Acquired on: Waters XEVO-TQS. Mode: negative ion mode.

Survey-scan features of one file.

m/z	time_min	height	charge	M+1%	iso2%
332.634	9.45	5.7e6	-	-	-
330.777	9.45	5.1e6	-	-	-
61.571	9.48	4.2e6	-	-	-
61.507	9.48	3.3e6	-	-	-
123.819	9.48	1.7e6	-	-	-
61.827	9.52	5.8e6	-	-	-
205.659	9.52	3.0e6	-	-	-
62.275	9.52	2.8e6	-	-	-
325.399	9.52	2.7e6	-	-	-
206.107	9.52	2.2e6	-	-	-
214.944	9.52	1.2e6	-	-	-
310.800	9.58	1.8e6	-	-	-
123.691	9.58	1.3e6	-	-	-
60.738	9.58	1.3e6	-	-	-
123.755	9.62	1.9e6	-	-	-
60.866	9.65	1.4e6	-	-	-
712.483	9.65	1.0e6	-	-	-
124.075	9.69	1.4e6	-	-	-
